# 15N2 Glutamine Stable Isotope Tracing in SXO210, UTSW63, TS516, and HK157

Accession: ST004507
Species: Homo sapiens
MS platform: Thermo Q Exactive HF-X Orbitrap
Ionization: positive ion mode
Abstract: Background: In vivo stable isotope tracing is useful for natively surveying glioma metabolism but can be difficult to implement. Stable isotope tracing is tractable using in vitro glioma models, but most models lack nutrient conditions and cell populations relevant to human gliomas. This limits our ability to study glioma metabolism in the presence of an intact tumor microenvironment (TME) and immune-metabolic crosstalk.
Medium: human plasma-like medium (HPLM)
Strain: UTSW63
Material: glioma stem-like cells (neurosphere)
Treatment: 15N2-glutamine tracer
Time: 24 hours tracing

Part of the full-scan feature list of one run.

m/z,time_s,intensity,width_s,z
465.142,434,5.4e4,11,-
446.074,434,4.3e4,8,-
178.035,434,3.4e4,12,-
328.160,434,3.3e4,14,-
300.858,434,3.2e4,12,-
373.942,434,3.1e4,7,-
100.039,434,3.0e4,14,-
107.085,434,2.9e4,16,-
126.055,434,2.8e4,58,-
89.034,434,2.6e4,8,-
190.071,434,2.5e4,19,-
150.026,434,2.3e4,11,-
198.038,435,1.5e5,6,-
228.231,435,5.7e4,8,-
786.161,435,5.2e4,11,-
175.107,435,2.5e4,5,-
98.060,435,2.0e4,15,-
203.052,436,9.6e4,6,-
149.956,436,5.5e4,12,-
114.893,436,5.4e4,18,-
224.908,436,3.1e4,11,-
165.930,436,3.0e4,6,-
118.063,436,2.9e4,8,-
378.830,436,2.8e4,19,-
114.110,436,2.5e4,18,-
138.135,436,2.5e4,13,-
247.139,436,2.2e4,6,-
75.055,437,2.8e5,9,-
239.094,437,1.3e5,90,-
160.107,437,7.4e4,12,-
292.034,437,2.8e4,7,-
468.852,437,2.2e4,9,-
82.945,438,1.5e5,17,-
268.131,438,4.4e4,16,-
214.983,438,2.6e4,8,-
98.918,440,1.4e5,19,-
147.022,440,5.3e4,15,-
422.957,440,5.0e4,13,-
518.898,440,3.4e4,18,-
155.080,440,2.5e4,8,-
133.982,441,1.1e5,15,-
304.898,441,7.5e4,35,-
320.872,441,6.1e4,13,-
219.026,441,6.1e4,12,-
202.037,441,6.1e4,7,-
344.981,441,5.3e4,9,-
440.968,441,2.6e4,8,-
214.836,441,2.2e4,5,-
480.916,441,2.1e4,6,-
114.892,442,1.2e5,14,-
119.104,442,5.7e4,5,-
76.039,442,5.6e4,26,-
396.841,442,4.7e4,11,-
424.994,442,3.8e4,12,-
398.838,442,3.6e4,4,-
170.854,442,3.1e4,9,-
254.979,442,2.9e4,16,-
398.849,442,2.5e4,6,-
187.071,443,7.5e4,6,-
204.044,443,5.4e4,23,-
251.030,443,4.0e4,9,-
419.313,443,2.7e4,5,-
86.060,444,2.2e5,13,-
313.142,445,2.3e5,25,-
384.064,447,2.8e5,11,-
184.072,448,2.5e5,7,-
132.475,449,2.9e5,10,-
537.192,449,2.2e5,6,-
300.859,449,2.2e5,10,-
210.053,449,2.1e5,9,-
354.024,449,2.0e5,5,-
449.115,449,2.0e5,9,-
298.063,449,1.9e5,6,-
383.067,449,1.1e5,7,-
74.097,450,2.2e5,17,-
77.626,450,1.6e5,9,-
77.581,450,1.2e5,9,-
77.637,450,1.1e5,11,-
87.055,451,1.6e5,13,-
152.021,451,1.3e5,11,-
114.073,452,2.7e5,50,-
131.679,452,2.4e5,10,-
132.066,453,2.0e5,5,-
74.060,455,1.7e5,7,-
129.065,455,1.4e5,3,-
382.043,455,1.1e5,5,-
90.070,455,1.1e5,6,-
216.013,456,1.6e5,5,-
322.999,456,1.1e5,3,-
90.056,456,1.1e5,5,-
90.039,456,8.9e4,7,-
84.063,456,5.3e4,8,-
200.040,457,2.0e5,8,-
180.003,457,1.4e5,6,-
215.124,457,1.2e5,6,-
194.032,457,1.1e5,6,-
162.112,457,1.0e5,5,-
75.056,457,7.3e4,6,-
237.115,458,4.6e4,8,-
198.096,460,2.5e5,8,-
114.893,460,1.3e5,6,-
93.044,460,1.3e5,5,-
288.768,460,1.2e5,5,-
303.873,460,1.0e5,5,-
157.073,460,9.9e4,5,-
301.875,460,9.5e4,10,-
212.838,460,8.5e4,5,-
79.989,460,8.4e4,8,-
199.092,460,6.6e4,8,-
170.853,460,6.4e4,5,-
134.117,460,4.1e4,5,-
123.078,460,4.0e4,5,-
243.917,462,1.7e5,11,-
290.133,462,1.6e5,6,-
205.081,462,1.4e5,9,-
227.943,462,1.3e5,6,-
709.070,463,2.0e5,7,-
390.913,463,1.2e5,9,-
177.043,463,1.1e5,5,-
719.055,463,9.5e4,6,-
179.040,463,9.2e4,5,-
162.075,463,7.9e4,13,-
301.073,463,6.6e4,5,-
190.107,463,5.4e4,5,-
102.127,463,5.3e4,6,-
417.955,463,5.3e4,5,-
310.112,464,2.6e5,8,-
717.057,464,1.9e5,6,-
88.050,464,4.2e4,27,-
88.063,464,3.3e4,5,-
333.063,465,2.4e5,5,-
293.096,465,2.0e5,6,-
231.061,465,1.9e5,9,-
210.133,465,1.5e5,15,-
203.931,465,1.4e5,10,-
210.079,465,1.3e5,10,-
308.090,465,1.3e5,7,-
180.086,465,1.0e5,11,-
165.973,465,9.5e4,8,-
334.952,465,7.2e4,9,-
350.927,465,7.0e4,7,-
658.895,465,5.7e4,7,-
318.978,465,5.5e4,7,-
262.110,465,4.9e4,17,-
297.081,465,4.4e4,18,-
158.153,465,3.6e4,24,-
85.028,466,2.7e5,7,-
273.017,466,2.6e5,6,-
539.019,466,2.3e5,6,-
253.031,466,2.0e5,5,-
127.038,466,2.0e5,6,-
102.055,466,1.8e5,14,-
545.027,466,1.7e5,5,-
165.975,466,1.6e5,8,-
127.018,466,1.6e5,6,-
235.092,466,1.6e5,7,-
100.112,466,1.2e5,9,-
114.055,466,9.0e4,10,-
604.965,466,8.9e4,6,-
189.030,466,8.6e4,5,-
132.101,466,7.8e4,10,-
95.085,466,7.3e4,37,-
112.050,466,7.3e4,11,-
117.102,466,7.0e4,21,-
77.626,466,6.3e4,8,-
366.900,466,6.3e4,5,-
198.010,466,6.0e4,9,-
274.273,466,4.8e4,16,-
96.044,466,3.7e4,25,-
269.126,467,2.8e5,6,-
364.903,467,2.7e5,7,-
154.085,467,2.5e5,5,-
817.037,467,2.4e5,5,-
626.947,467,2.4e5,7,-
171.075,467,2.3e5,8,-
97.028,467,2.3e5,6,-
294.999,467,2.2e5,7,-
642.920,467,2.2e5,7,-
136.061,467,2.1e5,20,-
171.112,467,2.1e5,11,-
80.049,467,2.0e5,12,-
833.011,467,1.8e5,5,-
473.943,467,1.3e5,5,-
422.010,467,1.3e5,6,-
118.108,467,1.1e5,7,-
211.011,467,1.1e5,7,-
374.939,467,1.1e5,9,-
300.859,467,1.0e5,7,-
106.086,467,9.8e4,7,-
83.061,467,9.7e4,9,-
406.887,467,9.7e4,8,-
310.973,467,8.7e4,8,-
270.147,467,8.1e4,6,-
146.092,467,7.9e4,11,-
144.982,467,7.7e4,9,-
93.021,467,7.5e4,10,-
131.046,467,7.3e4,6,-
497.922,467,7.3e4,6,-
511.899,467,6.3e4,6,-
481.947,467,5.7e4,6,-
159.076,467,5.6e4,9,-
213.159,467,5.2e4,16,-
428.034,468,1.7e5,9,-
187.957,468,1.6e5,10,-
148.073,468,1.3e5,9,-
259.891,468,1.1e5,8,-
773.943,468,7.0e4,7,-
112.112,468,4.1e4,16,-
261.889,468,3.8e4,10,-
338.035,470,2.1e5,5,-
524.056,470,1.9e5,10,-
316.053,470,1.9e5,5,-
833.091,470,1.5e5,3,-
205.129,470,1.3e5,5,-
187.126,470,4.4e4,15,-
354.010,471,2.8e5,5,-
702.069,471,2.5e5,9,-
369.983,471,1.5e5,5,-
708.077,471,1.4e5,7,1
151.047,471,1.3e5,8,-
580.021,471,1.2e5,9,-
724.051,471,1.1e5,7,-
187.030,471,8.8e4,7,-
152.031,471,8.1e4,6,-
465.142,471,5.4e4,5,-
372.100,471,4.0e4,16,-
568.018,471,3.6e4,6,-
359.090,472,2.5e5,5,-
375.063,472,2.4e5,5,-
602.003,472,1.7e5,7,-
264.972,472,1.3e5,6,-
248.058,472,1.1e5,23,-
768.088,472,9.3e4,6,-
391.038,472,7.8e4,5,-
225.053,472,7.0e4,8,-
790.069,472,5.6e4,7,-
433.022,472,5.3e4,5,-
764.072,472,5.1e4,3,-
186.123,472,4.9e4,8,-
85.076,472,3.7e4,8,-
222.000,472,3.6e4,14,-
419.314,472,3.3e4,5,-
147.081,473,1.8e5,6,-
248.998,473,9.0e4,6,-
280.946,473,6.7e4,5,-
266.969,473,5.1e4,6,-
340.902,473,3.6e4,5,-
338.904,473,3.1e4,5,-
177.134,474,5.1e4,14,-
156.980,474,3.3e4,7,-
88.112,474,3.0e4,11,-
513.944,474,2.9e4,8,-
199.998,474,2.5e4,12,-
107.966,474,2.0e4,8,-
518.898,475,4.7e4,11,-
260.906,475,3.8e4,11,-
84.080,475,3.5e4,15,-
378.893,475,3.2e4,6,-
214.983,475,3.0e4,8,-
398.849,477,5.2e4,12,-
270.953,477,2.6e4,6,-
314.145,477,2.1e4,6,-
192.998,478,2.7e5,6,-
344.064,478,2.0e5,8,-
495.099,478,1.7e5,8,1
87.055,478,1.3e5,7,-
517.081,478,1.3e5,7,-
533.055,478,6.9e4,7,-
511.074,478,6.4e4,11,-
278.902,478,4.2e4,8,-
208.972,478,4.2e4,6,-
396.841,478,4.0e4,7,-
376.896,478,3.7e4,9,-
382.875,478,3.7e4,8,-
534.872,478,3.3e4,7,-
406.984,478,3.2e4,7,-
398.838,478,2.2e4,9,-
128.953,479,1.0e5,16,-
304.898,479,7.9e4,8,-
338.882,479,6.0e4,8,-
244.932,479,5.3e4,11,-
380.867,479,3.3e4,8,-
378.830,479,2.7e4,6,-
422.958,479,2.0e4,6,-
155.042,480,1.6e5,8,-
144.927,480,1.2e5,16,-
160.901,480,7.6e4,16,-
320.872,480,5.8e4,11,-
322.908,480,4.1e4,11,-
166.086,480,2.2e4,8,-
94.929,481,7.0e4,16,-
120.003,481,5.9e4,6,-
373.096,481,2.4e4,7,-
135.977,481,2.0e4,5,-
301.968,482,7.1e4,5,-
359.027,482,3.4e4,12,-
157.133,482,3.2e4,8,-
264.013,484,1.3e5,8,-
168.963,484,1.1e5,8,-
279.987,484,8.5e4,10,-
285.994,484,5.7e4,9,-
172.975,484,5.3e4,15,-
244.010,485,1.6e5,6,-
411.101,485,1.5e5,8,-
184.055,485,1.3e5,6,-
93.021,485,7.4e4,8,-
307.574,485,7.1e4,5,-
225.042,485,5.6e4,5,-
487.963,485,4.2e4,6,-
449.086,486,2.3e5,6,-
185.069,486,1.7e5,8,-
453.100,486,1.2e5,7,-
366.023,486,1.1e5,16,-
100.112,486,8.7e4,9,-
297.587,486,8.3e4,6,-
188.091,486,6.5e4,13,-
571.068,486,5.1e4,6,-
395.159,487,2.7e5,6,-
228.036,487,2.3e5,9,-
224.842,487,2.1e5,6,-
198.088,487,2.1e5,13,-
300.005,487,2.0e5,13,-
666.129,487,1.4e5,10,-
531.078,487,1.1e5,6,-
553.059,487,8.8e4,7,-
126.970,487,8.6e4,8,-
308.189,487,7.7e4,7,-
417.141,487,7.5e4,5,-
257.136,487,7.5e4,8,-
394.103,487,6.0e4,8,-
555.093,487,5.7e4,6,-
72.479,487,4.2e4,5,-
94.045,487,3.9e4,12,-
551.093,488,2.5e5,8,-
529.110,488,2.1e5,6,-
88.039,488,1.7e5,8,-
100.021,488,1.5e5,6,-
491.155,488,1.4e5,5,-
146.981,488,1.4e5,9,-
254.018,488,1.2e5,9,-
421.109,488,1.1e5,7,-
340.026,488,9.7e4,7,-
443.091,488,9.5e4,9,-
76.021,488,9.4e4,6,-
100.075,488,8.2e4,8,-
77.021,488,7.9e4,7,-
270.147,488,7.6e4,15,-
718.184,488,6.9e4,5,-
195.002,488,6.4e4,9,-
342.018,488,4.3e4,10,-
233.058,489,2.1e5,8,-
557.101,489,1.6e5,9,-
260.026,489,1.5e5,8,-
162.021,489,1.1e5,9,-
199.180,489,9.9e4,18,-
348.069,489,9.5e4,7,-
104.992,489,6.1e4,21,-
213.097,490,2.1e5,15,-
276.000,490,1.5e5,9,-
405.983,490,1.4e5,8,-
291.063,490,1.2e5,9,-
382.043,490,1.1e5,18,-
355.068,490,1.1e5,23,-
309.087,490,1.1e5,13,-
573.074,490,8.7e4,10,-
448.115,490,8.3e4,9,-
370.025,490,5.6e4,10,-
688.111,490,5.1e4,9,-
77.581,490,4.8e4,18,-
172.152,492,9.4e4,10,-
384.001,492,8.3e4,13,-
222.083,492,5.9e4,18,-
375.088,493,2.8e5,8,-
235.150,493,2.0e5,8,-
391.062,493,1.5e5,7,-
111.055,493,9.4e4,14,-
125.070,493,6.5e4,11,-
581.024,493,5.9e4,8,-
93.021,493,4.4e4,9,-
269.126,494,2.1e5,14,-
220.066,494,1.1e5,6,-
413.044,494,1.1e5,8,-
77.603,494,5.0e4,15,-
372.099,494,4.2e4,12,-
113.070,495,2.9e5,9,-
85.028,495,2.7e5,8,-
370.002,495,1.8e5,6,-
397.070,495,1.5e5,8,-
339.064,495,1.3e5,5,-
300.860,495,9.1e4,16,-
184.028,495,7.9e4,6,-
307.024,495,7.1e4,7,-
174.997,495,6.8e4,5,-
152.031,495,6.0e4,5,-
114.055,495,6.0e4,13,-
120.065,495,5.8e4,12,-
126.055,495,5.5e4,9,-
77.626,495,5.1e4,18,-
85.041,495,4.9e4,8,-
224.844,496,2.3e5,15,-
